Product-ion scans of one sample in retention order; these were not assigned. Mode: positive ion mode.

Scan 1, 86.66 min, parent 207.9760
mass_to_charge <- c(207.9760, 166.0863, 190.1594, 190.1218, 166.1579, 159.8066, 191.0274, 115.0788, 154.1026, 151.1228, 151.0096, 166.9450)
I <- c(100, 2, 2, 2, 1, 1, 1, 1, 1, 1, 1, 1)

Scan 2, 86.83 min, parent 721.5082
mass_to_charge <- c(703.5790, 184.0216, 704.7085, 661.5502, 597.6539, 633.6298, 691.4432, 636.2336, 603.5287, 712.8112, 685.9937, 662.2724, 709.4183, 441.3582, 469.3220, 635.2031, 475.2717, 540.4659, 574.5928, 675.7938, 684.1670, 579.5894, 580.8367, 473.9962, 591.2006, 647.6061, 548.4622, 657.9283)
I <- c(100, 61, 43, 35, 33, 28, 26, 25, 24, 22, 21, 20, 19, 19, 18, 18, 18, 18, 16, 16, 16, 16, 14, 14, 14, 13, 13, 12)

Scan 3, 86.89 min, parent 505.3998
mass_to_charge <- c(487.5129, 447.3800, 445.1944, 497.4668, 417.4072, 209.1566, 496.6552, 488.3586, 420.2342, 477.2418, 400.9745, 355.1144, 473.3822, 459.6766, 446.1319, 321.3007, 401.9329, 389.2549, 353.4103, 461.3244, 462.3969, 373.7560, 319.2010, 347.2209, 245.0852, 388.2556, 470.4643, 410.2618)
I <- c(100, 33, 30, 23, 14, 13, 13, 13, 11, 11, 9, 9, 8, 7, 7, 6, 6, 6, 6, 6, 6, 6, 6, 5, 5, 5, 5, 5)

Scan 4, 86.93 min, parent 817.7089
mass_to_charge <- c(183.9702, 799.7833, 184.9880, 185.9476, 757.7178, 758.7839, 503.8696, 800.8787, 732.3410, 686.3098, 733.0959, 787.3148, 533.5234, 773.5007, 757.0989, 730.8841)
I <- c(100, 35, 22, 12, 10, 6, 6, 5, 5, 5, 3, 3, 2, 2, 2, 2)

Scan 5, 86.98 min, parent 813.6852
mass_to_charge <- c(183.9889, 795.9626, 753.6590, 754.7510, 755.7106, 729.2088, 796.7537, 689.9440, 591.3953, 537.6392, 778.7180, 559.5281, 498.3337, 531.7117, 509.5675, 653.2737, 751.8126, 571.5110, 731.8984, 628.5672, 573.5973, 703.5568, 736.7098, 756.7314)
I <- c(100, 25, 14, 11, 8, 6, 4, 4, 4, 3, 3, 3, 3, 2, 2, 2, 2, 2, 2, 2, 2, 2, 2, 2)

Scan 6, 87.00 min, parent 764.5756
mass_to_charge <- c(746.9661, 493.4613, 640.8860, 704.8972, 521.6469, 679.4462, 184.0966, 729.6100, 467.7176, 706.8812, 747.7625, 705.7678, 616.6522, 580.7244, 618.8874, 641.8027, 678.2073, 532.6147, 755.9272, 186.0994, 719.5176, 478.3831, 579.7036, 628.8145, 746.2562, 615.3836, 636.9023, 285.1489)
I <- c(100, 71, 66, 63, 51, 40, 34, 33, 24, 24, 24, 23, 23, 22, 21, 20, 20, 20, 20, 19, 18, 17, 17, 16, 16, 15, 15, 14)

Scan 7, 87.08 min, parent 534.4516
mass_to_charge <- c(516.4883, 517.5162, 474.3974, 476.3494, 475.2007, 491.7700, 449.3394, 447.3435, 347.2420, 312.3560, 419.8210, 462.2310, 263.1772, 446.5056, 471.1685, 452.2576, 450.2075, 460.9969, 210.0330, 481.7862, 505.7653, 451.3889, 413.6760, 162.9199, 439.4111, 445.2704, 390.3905, 499.5260)
I <- c(100, 57, 33, 23, 23, 21, 18, 14, 9, 9, 9, 8, 8, 8, 8, 7, 7, 7, 7, 6, 6, 6, 6, 6, 6, 5, 5, 5)

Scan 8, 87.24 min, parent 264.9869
mass_to_charge <- c(222.9767, 264.9865, 223.9779, 224.9787, 221.9924, 247.9722, 207.0033)
I <- c(100, 69, 67, 26, 9, 3, 2)

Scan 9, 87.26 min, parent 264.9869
mass_to_charge <- c(247.2233, 132.1393, 133.0857, 134.0620, 181.0614, 149.0533, 248.1624, 207.0920, 222.1211, 151.0552, 205.0288, 177.1050, 206.2285, 182.1338, 223.1646, 246.1807, 163.1893, 229.2115, 167.1691, 220.2136, 224.2385, 209.0352, 119.0794, 175.1153, 123.1169, 219.1788, 192.1997, 221.0848)
I <- c(100, 62, 62, 19, 15, 15, 15, 11, 10, 10, 10, 8, 8, 7, 7, 6, 5, 5, 4, 4, 4, 4, 4, 4, 3, 3, 3, 3)

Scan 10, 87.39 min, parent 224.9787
mass_to_charge <- c(224.9787, 166.9572, 179.0266, 138.0002, 183.1125, 162.0000, 196.9662, 197.0387, 207.9760, 184.9680, 164.9221, 105.0333, 166.9782, 108.9039)
I <- c(100, 14, 4, 3, 2, 1, 1, 1, 1, 1, 1, 1, 1, 1)

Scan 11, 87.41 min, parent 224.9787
mass_to_charge <- c(207.1955, 179.0602, 183.2045, 184.0595, 165.1079, 197.1648, 123.1276, 193.1332, 189.2218, 206.1828, 180.1645, 109.1073, 153.0251, 167.1255, 164.1059, 123.9720, 165.8801, 192.1305, 147.1123, 129.0987, 155.1513, 148.9259)
I <- c(100, 77, 39, 32, 30, 15, 14, 13, 7, 7, 6, 5, 4, 4, 3, 3, 3, 3, 3, 2, 2, 2)

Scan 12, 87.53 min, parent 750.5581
mass_to_charge <- c(732.6455, 184.0808, 626.7685, 733.6376, 390.4443, 627.9332, 691.5284, 649.7932, 666.2640, 663.7083, 664.5906, 364.3681, 365.4053, 698.0637, 692.9215, 720.6722, 690.7026, 558.6713, 665.5053, 483.5861, 707.7187, 632.8667, 715.5394, 464.5118, 399.2980, 496.2326, 366.3654, 560.7389)
I <- c(100, 97, 91, 71, 47, 33, 32, 30, 29, 29, 24, 23, 19, 18, 16, 14, 12, 11, 11, 10, 9, 9, 9, 9, 9, 9, 8, 8)

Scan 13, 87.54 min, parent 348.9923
mass_to_charge <- c(288.9822, 338.3922, 181.0586, 179.0248, 96.0239, 201.1257, 227.8038)
I <- c(100, 39, 39, 37, 37, 36, 33)

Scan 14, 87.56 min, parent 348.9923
mass_to_charge <- c(331.3041, 289.0387, 307.2796, 291.0955, 305.2845, 290.0068, 332.2265, 195.0268, 86.0844, 261.1242, 275.2444, 233.1543, 205.1584, 189.2427, 182.0781, 175.0876, 330.2163, 253.1202, 177.1588, 335.2250, 280.3011, 259.2979, 248.1940, 167.0036, 286.1234, 169.1583, 235.1830, 232.1369)
I <- c(100, 67, 35, 32, 22, 21, 21, 20, 19, 18, 16, 14, 12, 11, 11, 10, 9, 9, 8, 8, 6, 6, 6, 6, 5, 5, 4, 4)

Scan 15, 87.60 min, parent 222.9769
mass_to_charge <- c(205.1664, 182.0130, 181.0426, 179.0562, 208.9799, 165.0602, 177.0274, 195.1004, 207.0674, 163.0184, 149.1545, 107.1048, 187.1465, 139.1452, 204.1853, 151.1667, 147.0369, 167.0838, 206.1481, 116.0623, 123.0949, 152.0493, 123.9798, 162.1031, 189.1964)
I <- c(100, 38, 35, 14, 12, 12, 11, 10, 9, 9, 9, 8, 7, 7, 6, 6, 5, 5, 5, 5, 5, 4, 4, 3, 3)

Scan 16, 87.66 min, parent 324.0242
mass_to_charge <- c(264.0409, 265.0209, 306.3405, 305.3333, 307.3167, 239.0064, 179.0625, 263.2455, 282.2056, 266.1135, 278.1989, 296.2916, 178.0369, 181.0647, 180.0367, 226.0999, 281.1576, 256.2352, 235.1732, 240.2502, 277.2500, 252.1772, 169.1872, 111.0908, 262.2808, 250.2968, 151.1620, 209.2442)
I <- c(100, 71, 55, 29, 21, 14, 11, 11, 11, 9, 8, 7, 7, 7, 6, 6, 6, 5, 5, 5, 4, 4, 4, 4, 4, 4, 3, 3)

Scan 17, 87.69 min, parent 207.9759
mass_to_charge <- c(207.9759, 166.0865, 193.7800)
I <- c(100, 2, 1)

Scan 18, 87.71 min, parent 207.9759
mass_to_charge <- c(190.1929, 166.8596, 172.1100, 151.1076, 191.0237, 137.1037, 166.0872, 189.1041, 179.2005, 134.9849, 192.0515)
I <- c(100, 43, 36, 25, 21, 20, 11, 8, 6, 5, 3)

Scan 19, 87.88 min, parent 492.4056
mass_to_charge <- c(474.4889, 447.3016, 475.3917, 483.7193, 432.4293, 407.2274, 325.3762, 434.2740, 425.2794, 431.7219, 408.3074, 429.2112, 335.1604, 433.3393, 397.3569, 435.4605, 445.2354, 464.4633, 456.3793, 271.0009, 448.6639, 424.0285, 306.3284, 451.2339, 329.1011, 188.0504, 386.2794, 311.1720)
I <- c(100, 70, 35, 33, 31, 31, 24, 18, 15, 15, 14, 11, 11, 11, 9, 9, 8, 7, 7, 7, 7, 6, 6, 6, 6, 6, 6, 5)

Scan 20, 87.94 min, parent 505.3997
mass_to_charge <- c(487.5501, 497.1577, 488.4226, 445.2888, 447.2897, 419.8690, 446.2867, 463.4314, 434.4109, 462.2161, 417.4981, 489.4033, 411.4024, 193.1774, 477.7131, 405.3086, 412.3342, 431.3850, 283.2084, 357.3875, 363.3040, 164.8531, 176.9978, 494.2974, 329.0917, 241.2138, 393.4006, 498.0207)
I <- c(100, 58, 19, 18, 18, 14, 14, 13, 12, 11, 11, 10, 10, 9, 9, 8, 8, 8, 6, 6, 5, 5, 5, 5, 5, 4, 4, 4)

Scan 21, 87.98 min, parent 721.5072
mass_to_charge <- c(184.0353, 703.8223, 703.1671, 704.7805, 661.7707, 685.7113, 635.4882, 647.6216, 617.3604, 637.2487, 676.5196, 662.4985, 595.3931, 663.5016, 636.1816, 265.2299, 467.4384, 694.0450, 618.8416, 682.5853, 539.5753, 589.4513, 555.9166, 283.6857, 264.1914, 667.5891, 200.1028, 544.4162)
I <- c(100, 74, 74, 68, 59, 35, 31, 30, 27, 26, 26, 24, 20, 18, 17, 17, 16, 16, 15, 15, 15, 13, 12, 12, 12, 11, 11, 11)

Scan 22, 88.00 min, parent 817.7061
mass_to_charge <- c(184.0583, 799.9882, 185.0624, 800.9111, 758.7432, 686.4603, 186.1293, 462.8010, 757.9351, 735.5722, 782.8727, 550.8042, 693.7343, 759.8093, 732.0541, 521.3894, 738.7559, 605.1315, 482.4713, 565.1991, 357.2152, 495.5486, 713.8872, 719.7417, 716.1605)
I <- c(100, 43, 25, 9, 8, 8, 7, 5, 5, 4, 4, 4, 4, 4, 4, 4, 3, 3, 3, 3, 2, 2, 2, 2, 2)

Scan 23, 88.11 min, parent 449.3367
mass_to_charge <- c(431.3975, 290.1882, 291.1996, 391.1934, 141.0639, 389.2698, 142.1840, 309.2084, 405.2102, 99.1081, 390.3535, 308.3043, 143.1374, 305.3221, 319.2309, 277.1858, 361.3235, 351.2824, 307.2725, 387.2785, 347.4234, 179.1432, 403.4900, 263.2345, 353.3439, 304.2110, 231.2544, 297.2984)
I <- c(100, 44, 39, 31, 30, 27, 19, 17, 14, 10, 8, 8, 7, 6, 6, 5, 5, 5, 4, 4, 4, 4, 4, 4, 4, 3, 3, 3)

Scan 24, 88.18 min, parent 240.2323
mass_to_charge <- c(181.0080, 181.9376, 180.0229, 222.1608, 223.1392, 100.0885, 86.0387, 179.0202, 155.0538, 123.1152, 156.0992, 141.1327, 212.2332, 195.2364, 196.1464, 138.9708, 199.0708, 170.1583, 169.1420, 138.0633, 168.1013, 163.0734, 208.2277, 134.0144, 224.0199, 177.2284, 128.1264, 199.9572)
I <- c(100, 82, 61, 48, 21, 14, 14, 11, 8, 6, 6, 6, 6, 6, 5, 5, 5, 4, 4, 4, 3, 3, 3, 3, 2, 2, 2, 2)

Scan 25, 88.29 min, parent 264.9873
mass_to_charge <- c(222.9768, 223.9781, 264.9867, 224.9787, 221.9928, 247.9719)
I <- c(100, 72, 72, 28, 9, 3)

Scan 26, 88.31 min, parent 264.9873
mass_to_charge <- c(247.1801, 132.1029, 133.1068, 204.9229, 134.0757, 223.1005, 207.0246, 149.1288, 248.1086, 181.0723, 219.1657, 246.1724, 137.1468, 209.0643, 195.0944, 191.1286, 166.0336, 123.1401, 237.1117, 189.2083, 221.0861, 205.9978, 153.0230, 146.0925, 160.9642, 187.0979, 177.0890, 169.0905)
I <- c(100, 89, 79, 22, 16, 16, 15, 15, 15, 12, 12, 10, 8, 8, 8, 8, 8, 6, 5, 5, 5, 4, 4, 4, 4, 3, 3, 3)

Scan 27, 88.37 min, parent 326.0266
mass_to_charge <- c(266.9892, 266.0053, 224.9788, 223.9780, 222.9943)
I <- c(100, 40, 34, 5, 2)

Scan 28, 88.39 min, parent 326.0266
mass_to_charge <- c(265.9546, 267.0489, 308.2619, 309.2302, 307.2895, 284.1633, 291.2408, 263.0947, 290.2945, 268.1627, 252.0970, 194.2238, 251.0667, 280.2674, 283.1337, 154.0145, 318.2256, 282.1830, 183.1251)
I <- c(100, 40, 37, 20, 11, 9, 6, 5, 5, 5, 4, 4, 3, 3, 3, 2, 2, 2, 2)

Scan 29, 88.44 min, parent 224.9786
mass_to_charge <- c(224.9787, 166.9572, 179.0267, 138.0004, 183.1127, 162.0004, 196.9661, 184.9682, 166.9792, 207.9754, 197.0376, 164.9221)
I <- c(100, 13, 4, 3, 2, 1, 1, 1, 1, 1, 1, 1)

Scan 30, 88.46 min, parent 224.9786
mass_to_charge <- c(179.1287, 207.1317, 165.1396, 184.1443, 183.1841, 197.0515, 166.9263, 208.2576, 155.1985, 189.1754, 182.0249, 139.0546, 209.0333, 151.1963, 206.2387, 164.1280, 123.0627, 149.1139, 133.0987, 163.1315)
I <- c(100, 67, 16, 16, 16, 14, 10, 7, 6, 6, 6, 5, 4, 4, 4, 4, 3, 3, 3, 2)

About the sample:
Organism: Homo sapiens
Acquired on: LTQ Orbitrap Velos
Treatment: mock infection (no virus)
Method: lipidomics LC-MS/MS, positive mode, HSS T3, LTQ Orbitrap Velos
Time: 24 h
Material: primary lung fibroblasts
Dataset: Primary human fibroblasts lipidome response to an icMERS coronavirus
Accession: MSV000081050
